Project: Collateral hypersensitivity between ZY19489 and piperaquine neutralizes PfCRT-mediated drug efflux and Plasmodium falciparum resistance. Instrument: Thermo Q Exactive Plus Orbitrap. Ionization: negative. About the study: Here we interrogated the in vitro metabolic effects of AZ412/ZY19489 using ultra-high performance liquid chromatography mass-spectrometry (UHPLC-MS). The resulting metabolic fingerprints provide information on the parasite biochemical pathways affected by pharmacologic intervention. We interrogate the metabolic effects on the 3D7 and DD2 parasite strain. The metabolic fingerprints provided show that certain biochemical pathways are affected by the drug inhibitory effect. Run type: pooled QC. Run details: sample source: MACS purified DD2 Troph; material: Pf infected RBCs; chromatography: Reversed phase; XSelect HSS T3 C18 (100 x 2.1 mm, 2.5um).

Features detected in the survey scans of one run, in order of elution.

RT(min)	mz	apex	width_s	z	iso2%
19.04	393.350	3.6e5	8	1	-
19.04	335.211	3.0e5	6	-	-
19.04	316.908	2.6e5	5	-	-
19.04	429.298	2.1e5	6	-	-
19.04	412.271	2.1e5	10	1	-
19.04	320.902	1.6e5	4	-	-
19.04	376.177	1.4e5	6	-	-
19.04	271.203	1.3e5	20	-	-
19.04	467.110	1.3e5	6	2	-
19.04	372.276	1.3e5	6	-	-
19.04	535.449	1.0e5	4	-	-
19.04	533.433	9.0e4	3	-	-
19.04	387.251	8.6e4	40	-	-
19.04	403.231	7.8e4	5	-	-
19.04	406.243	7.3e4	10	-	-
19.05	299.234	4.1e5	7	1	-
19.05	401.339	3.0e5	9	1	-
19.05	437.339	8.3e4	23	-	-
19.05	317.201	7.5e4	6	-	-
19.05	309.255	7.2e4	4	-	-
19.06	303.193	3.5e5	8	1	-
19.06	424.308	3.2e5	6	1	-
19.07	328.177	2.7e5	8	1	-
19.07	382.308	2.5e5	6	1	-
19.07	579.403	1.7e5	6	-	-
19.07	581.418	1.4e5	6	-	-
19.07	483.381	1.2e5	8	-	-
19.07	424.355	9.1e4	8	-	-
19.07	470.397	7.9e4	8	-	-
19.07	265.193	7.3e4	11	-	-
19.07	443.386	7.2e4	8	-	-
19.08	509.360	3.4e5	6	1	-
19.08	353.318	2.4e5	7	1	-
19.08	388.246	2.3e5	9	-	-
19.08	471.381	1.5e5	9	1	-
19.08	413.339	1.4e5	10	-	-
19.08	386.328	1.1e5	6	-	-
19.08	493.365	1.0e5	6	-	-
19.08	299.150	8.8e4	6	-	-
19.08	442.318	8.5e4	8	-	-
19.08	386.256	7.8e4	25	-	-
19.08	426.343	7.0e4	6	-	-
19.09	565.423	3.0e5	5	1	-
19.09	524.371	1.8e5	4	-	-
19.09	393.240	1.6e5	36	-	-
19.09	347.181	1.5e5	5	-	-
19.09	426.323	1.2e5	10	-	-
19.10	387.324	9.3e4	7	-	-
19.10	345.204	7.8e4	7	-	-
19.10	317.209	6.7e4	12	-	-
19.11	293.188	2.8e5	8	1	-
19.11	281.188	2.8e5	14	1	-
19.11	369.981	1.6e5	4	-	-
19.11	315.182	1.3e5	6	-	-
19.11	277.145	1.2e5	5	-	-
19.12	327.230	4.2e5	9	1	-
19.12	388.233	4.1e5	6	1	-
19.12	327.201	2.0e5	7	-	-
19.12	387.236	1.9e5	6	-	-
19.12	638.954	1.5e5	5	-	-
19.12	330.208	1.5e5	6	-	-
19.12	269.140	1.4e5	7	-	-
19.12	368.209	1.4e5	50	-	-
19.12	310.276	1.3e5	8	-	-
19.12	497.397	1.3e5	7	-	-
19.12	384.195	1.2e5	17	-	-
19.12	840.164	1.1e5	5	-	-
19.12	335.170	8.8e4	11	-	-
19.12	301.185	8.3e4	14	-	-
19.12	321.182	7.4e4	9	-	-
19.12	402.206	7.0e4	13	-	-
19.13	376.235	1.7e5	5	-	-
19.13	283.156	1.6e5	5	-	-
19.13	409.344	1.6e5	6	-	-
19.13	262.145	1.5e5	7	-	-
19.13	340.286	1.4e5	8	-	-
19.13	352.190	7.1e4	5	-	-
19.13	371.219	6.9e4	38	-	-
19.13	370.308	6.7e4	4	-	-
19.14	309.183	1.8e5	6	-	-
19.14	352.286	9.4e4	6	-	-
19.15	329.209	1.0e5	34	-	-
19.15	361.214	7.8e4	41	-	-
19.15	304.213	7.4e4	6	-	-
19.16	250.145	2.8e5	13	-	-
19.16	251.213	2.3e5	5	-	-
19.16	291.185	1.6e5	14	-	-
19.16	333.196	9.2e4	21	-	-
19.16	349.287	7.0e4	5	-	-
19.17	445.188	5.3e5	5	1	-
19.17	255.208	2.9e5	16	1	-
19.17	525.392	2.4e5	6	1	-
19.17	308.260	2.4e5	5	-	-
19.17	304.169	1.7e5	6	-	-
19.17	304.192	1.5e5	5	-	-
19.17	322.276	1.1e5	6	-	-
19.18	338.271	5.6e5	5	1	-
19.18	335.211	4.5e5	6	1	34
19.18	324.182	2.9e5	21	-	-
19.18	511.376	2.3e5	5	1	-
19.18	469.329	1.8e5	6	-	-
19.18	345.240	1.4e5	17	-	-
19.18	267.172	1.4e5	10	-	-
19.18	360.259	1.4e5	10	-	-
19.18	306.172	1.2e5	47	-	-
19.18	422.365	1.2e5	6	-	-
19.18	357.313	1.1e5	13	-	-
19.18	542.418	1.1e5	5	-	-
19.18	482.386	1.1e5	5	-	-
19.18	369.248	1.1e5	22	-	-
19.18	498.392	1.0e5	5	-	-
19.18	540.402	9.4e4	7	-	-
19.18	552.402	8.8e4	5	-	-
19.18	420.200	8.4e4	3	-	-
19.18	495.381	7.1e4	26	-	-
19.18	419.204	6.8e4	4	-	-
19.19	347.205	4.9e5	6	1	28
19.19	291.172	3.9e5	5	-	-
19.19	250.218	2.3e5	5	-	-
19.19	524.407	1.6e5	4	-	-
19.19	278.153	1.4e5	5	-	-
19.19	527.407	1.3e5	5	-	-
19.19	541.387	1.3e5	6	-	-
19.19	376.193	1.2e5	5	-	-
19.19	362.230	8.9e4	5	-	-
19.19	375.197	7.6e4	3	-	-
19.19	483.345	6.9e4	14	-	-
19.19	332.151	6.8e4	9	-	-
19.20	567.403	6.9e4	6	-	-
19.21	553.387	5.3e5	4	1	-
19.21	397.308	3.2e5	8	1	-
19.21	346.180	1.5e5	6	-	-
19.21	335.198	1.3e5	18	-	-
19.21	591.403	9.8e4	6	-	-
19.21	537.355	9.4e4	6	-	-
19.21	593.418	9.1e4	6	-	-
19.21	381.313	8.6e4	13	-	-
19.21	609.413	8.4e4	4	-	-
19.21	497.360	7.7e4	8	-	-
19.22	368.318	6.5e5	6	1	-
19.22	416.228	4.8e5	6	1	-
19.22	372.220	3.1e5	5	-	-
19.22	415.231	2.4e5	5	-	-
19.22	317.201	2.4e5	6	-	-
19.22	415.355	2.0e5	7	-	-
19.22	621.413	1.7e5	4	-	-
19.22	370.235	1.2e5	6	-	-
19.22	592.434	9.3e4	4	-	-
19.22	319.197	8.0e4	4	-	-
19.22	396.204	7.2e4	44	-	-
19.22	566.418	6.8e4	6	-	-
19.23	467.110	7.1e4	4	2	-
19.25	329.245	4.6e5	7	1	-
19.25	935.227	4.1e5	6	1	16
19.25	444.973	2.7e5	5	-	-
19.25	316.169	1.9e5	14	-	-
19.25	367.224	1.5e5	41	-	-
19.25	327.266	1.1e5	7	-	-
19.25	290.153	7.1e4	4	-	-
19.25	433.314	6.9e4	3	-	-
19.26	319.216	4.7e5	6	1	34
19.26	293.176	2.1e5	5	-	-
19.26	302.234	1.7e5	6	-	-
19.26	254.213	1.7e5	6	-	-
19.26	434.311	1.6e5	5	-	-
19.26	283.239	1.1e5	6	-	-
19.26	356.281	8.9e4	7	-	-
19.26	346.235	8.1e4	3	-	-
19.26	364.250	7.8e4	6	-	-
19.26	337.222	7.3e4	13	-	-
19.27	252.197	3.0e5	21	1	-
19.27	423.360	2.2e5	5	-	-
19.27	313.166	1.7e5	5	-	-
19.27	281.249	8.6e4	57	-	-
19.27	321.255	7.7e4	9	-	-
19.27	319.203	7.6e4	22	-	-
19.27	398.219	7.0e4	36	-	-
19.28	418.316	1.9e5	5	-	-
19.28	373.313	1.8e5	5	-	-
19.28	411.240	1.1e5	5	-	-
19.28	361.227	1.0e5	10	-	-
19.28	417.321	8.1e4	4	-	-
19.29	346.260	4.6e5	6	1	-
19.29	394.294	1.6e5	5	-	-
19.29	526.459	8.9e4	13	-	-
19.29	375.229	8.5e4	28	-	-
19.29	470.397	8.3e4	7	-	-
19.29	353.253	7.3e4	2	-	-
19.29	408.279	6.7e4	3	-	-
19.30	332.245	5.6e5	6	1	-
19.30	281.176	3.5e5	7	1	-
19.30	395.328	2.5e5	5	1	-
19.30	353.209	1.0e5	13	-	-
19.30	393.271	7.7e4	4	-	-
19.31	309.255	6.2e5	5	1	-
19.31	415.318	4.9e5	7	1	-
19.31	391.274	2.4e5	6	-	-
19.31	264.138	2.0e5	5	-	-
19.31	541.459	1.2e5	5	-	-
19.31	323.198	1.1e5	35	-	-
